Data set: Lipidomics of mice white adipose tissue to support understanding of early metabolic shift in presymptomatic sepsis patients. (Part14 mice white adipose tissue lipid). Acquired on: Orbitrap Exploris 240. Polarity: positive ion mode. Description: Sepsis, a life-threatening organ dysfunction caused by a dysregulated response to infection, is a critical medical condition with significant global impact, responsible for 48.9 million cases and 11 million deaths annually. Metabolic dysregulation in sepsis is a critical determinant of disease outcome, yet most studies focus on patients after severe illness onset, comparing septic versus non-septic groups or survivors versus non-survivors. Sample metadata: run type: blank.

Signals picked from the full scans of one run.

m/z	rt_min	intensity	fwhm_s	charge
412.291	0.68	6.5e4	4	-
500.379	0.69	1.7e5	5	1
313.097	0.69	9.3e4	3	-
426.306	0.69	6.7e4	4	-
211.169	0.69	5.4e4	7	-
328.248	0.69	5.1e4	10	-
398.311	0.70	1.2e5	4	-
288.234	0.70	1.0e5	3	-
330.264	0.70	8.4e4	9	-
356.279	0.70	7.7e4	12	-
556.406	0.70	6.4e4	5	-
214.217	0.70	6.0e4	3	-
470.332	0.70	4.9e4	5	-
558.422	0.71	1.8e5	7	1
260.258	0.71	9.1e4	3	-
484.348	0.71	7.4e4	5	-
414.285	0.71	6.8e4	4	-
307.189	0.71	6.2e4	11	-
687.183	0.71	5.5e4	44	-
255.195	0.71	5.0e4	7	-
219.138	0.73	8.5e4	5	-
614.449	0.73	5.4e4	3	-
260.222	0.74	2.1e5	6	-
432.238	0.74	1.6e5	3	1
456.353	0.74	1.4e5	3	-
293.211	0.74	7.1e4	12	-
306.290	0.74	5.5e4	3	-
293.232	0.75	9.2e4	4	-
213.147	0.75	6.0e4	6	-
276.253	0.76	8.2e4	3	-
223.169	0.76	8.1e4	7	-
285.206	0.76	8.1e4	8	-
249.185	0.77	1.2e5	9	-
269.211	0.77	8.9e4	21	-
515.398	0.77	5.8e4	4	-
674.505	0.77	5.7e4	7	-
474.285	0.78	2.1e5	8	1
387.193	0.78	1.5e5	3	-
318.281	0.78	1.5e5	3	-
343.295	0.78	1.4e5	4	-
453.167	0.78	1.0e5	7	1
432.253	0.78	1.0e5	2	-
384.311	0.78	5.7e4	14	-
437.193	0.79	1.7e5	6	1
356.070	0.79	8.8e4	6	-
368.300	0.79	8.5e4	3	-
313.237	0.79	7.7e4	14	-
237.185	0.79	7.2e4	11	-
351.275	0.79	6.7e4	3	-
436.149	0.79	6.1e4	4	-
279.232	0.80	7.2e4	34	-
265.216	0.80	5.8e4	26	-
342.300	0.80	5.2e4	14	-
302.269	0.81	9.2e4	3	-
214.253	0.81	7.7e4	7	-
344.876	0.81	6.7e4	62	-
256.300	0.81	6.2e4	7	-
1056.293	0.81	5.4e4	19	-
358.295	0.82	1.1e5	11	-
442.272	0.82	8.0e4	2	-
426.343	0.83	2.0e5	4	1
375.322	0.83	7.8e4	5	-
242.248	0.83	6.6e4	5	-
315.269	0.83	6.6e4	3	-
480.850	0.83	6.3e4	91	-
326.269	0.83	5.6e4	3	-
251.201	0.85	8.8e4	20	-
485.388	0.88	5.5e4	7	-
482.369	0.88	5.1e4	13	-
277.216	0.89	9.1e4	7	-
221.117	0.90	5.4e4	5	-
478.322	0.91	9.2e4	4	-
381.254	0.92	1.4e5	3	-
447.099	0.93	1.1e5	7	1
429.089	0.93	1.1e5	9	-
510.167	0.93	6.3e4	7	-
542.427	0.93	5.4e4	6	-
297.242	0.95	1.0e5	20	-
358.201	0.95	7.5e4	3	-
351.099	0.95	6.2e4	3	-
335.125	0.95	5.8e4	4	-
301.249	0.99	1.5e5	3	-
434.311	1.00	6.0e4	3	-
271.227	1.01	7.0e4	8	-
279.159	1.01	5.4e4	7	-
253.180	1.02	1.3e5	4	-
301.141	1.02	9.2e4	5	1
444.332	1.04	6.1e4	3	-
282.051	1.06	6.0e4	3	-
224.062	1.07	2.1e5	4	-
300.061	1.07	1.8e5	5	-
225.061	1.07	1.4e5	5	-
301.058	1.07	1.1e5	4	-
227.022	1.07	7.0e4	4	-
248.059	1.07	6.5e4	5	-
448.185	1.07	5.4e4	2	-
316.321	1.10	1.1e5	3	-
482.324	1.14	1.2e5	5	-
300.290	1.14	1.0e5	4	-
232.928	1.18	1.4e5	151	-
539.126	1.19	5.0e4	4	-
332.316	1.20	1.1e5	5	-
255.944	1.21	1.2e5	148	-
326.378	1.21	6.1e4	4	-
561.111	1.21	5.0e4	5	-
521.118	1.22	1.7e5	5	1
584.185	1.22	1.0e5	5	1
556.154	1.23	7.1e4	3	-
284.331	1.28	2.0e5	5	1
272.258	1.28	1.1e5	11	-
297.242	1.28	1.0e5	5	-
314.269	1.28	5.9e4	3	-
330.337	1.29	5.8e4	4	-
207.174	1.30	1.2e5	4	-
652.415	1.30	9.7e4	8	-
299.258	1.30	8.8e4	8	-
632.153	1.30	6.3e4	4	-
298.347	1.31	5.6e4	10	-
341.305	1.31	5.4e4	11	-
580.361	1.32	1.1e5	9	1
329.280	1.32	6.9e4	3	-
496.340	1.33	1.4e5	5	-
594.376	1.35	5.6e4	9	-
251.047	1.38	1.2e5	5	-
477.302	1.38	5.5e4	21	-
436.261	1.39	6.7e4	5	-
372.347	1.40	9.2e4	4	-
613.352	1.40	8.9e4	4	1
552.196	1.40	6.3e4	3	-
617.385	1.40	5.5e4	46	-
980.278	1.40	5.5e4	72	-
551.381	1.41	2.0e5	4	1
225.060	1.41	1.8e5	5	-
604.363	1.41	1.4e5	5	-
494.172	1.41	9.7e4	4	-
605.367	1.41	9.1e4	4	-
469.393	1.41	6.9e4	7	-
227.022	1.41	5.6e4	6	-
286.927	1.41	5.1e4	148	-
281.051	1.42	1.9e5	5	-
224.063	1.42	1.8e5	5	-
429.089	1.42	1.1e5	5	1
531.275	1.42	7.8e4	5	-
242.284	1.44	1.3e5	4	-
550.447	1.44	6.0e4	3	-
549.150	1.45	7.4e4	4	-
428.373	1.46	1.7e5	3	1
723.542	1.49	5.0e4	8	-
363.311	1.50	7.9e4	10	-
319.284	1.54	7.3e4	7	-
613.164	1.54	6.8e4	42	-
573.860	1.54	6.1e4	13	-
579.362	1.54	5.9e4	14	2
724.411	1.55	1.7e5	5	1
819.461	1.55	1.2e5	4	-
412.863	1.55	8.4e4	145	-
596.138	1.55	7.9e4	8	-
721.257	1.55	6.3e4	3	-
241.100	1.55	5.6e4	10	-
645.400	1.55	5.0e4	15	-
306.872	1.55	5.0e4	82	-
668.347	1.56	1.5e5	4	1
595.136	1.56	1.3e5	4	-
695.358	1.56	9.4e4	4	-
535.335	1.56	8.7e4	11	-
529.331	1.56	7.1e4	4	-
274.975	1.56	5.4e4	8	-
571.430	1.56	5.3e4	18	-
236.168	1.57	9.6e4	702	-
686.203	1.57	6.2e4	21	-
286.274	1.59	7.3e4	4	-
609.881	1.59	5.9e4	9	-
761.356	1.60	6.5e4	7	-
895.297	1.60	6.1e4	70	-
613.146	1.63	5.5e4	3	-
220.183	1.64	1.2e5	6	-
205.159	1.66	5.7e4	7	-
650.439	1.71	8.7e4	7	-
498.356	1.76	6.9e4	5	-
407.256	1.76	5.1e4	3	-
706.172	1.83	8.5e4	4	1
357.311	1.86	1.6e5	4	-
524.372	1.90	5.3e4	4	-
270.279	1.91	5.6e4	7	-
298.878	1.97	7.5e4	190	-
298.347	1.98	2.1e5	5	1
315.093	1.98	5.6e4	7	-
665.500	1.98	5.2e4	9	-
645.401	1.98	5.0e4	31	-
575.105	1.99	2.1e5	5	1
599.222	1.99	6.9e4	6	-
375.096	1.99	5.9e4	5	-
559.132	2.01	1.4e5	5	1
400.379	2.01	8.9e4	5	-
568.191	2.01	7.1e4	4	-
623.168	2.05	5.5e4	4	1
415.237	2.15	6.0e4	6	-
710.431	2.22	9.1e4	5	1
459.416	2.22	6.7e4	5	-
431.384	2.22	5.5e4	3	-
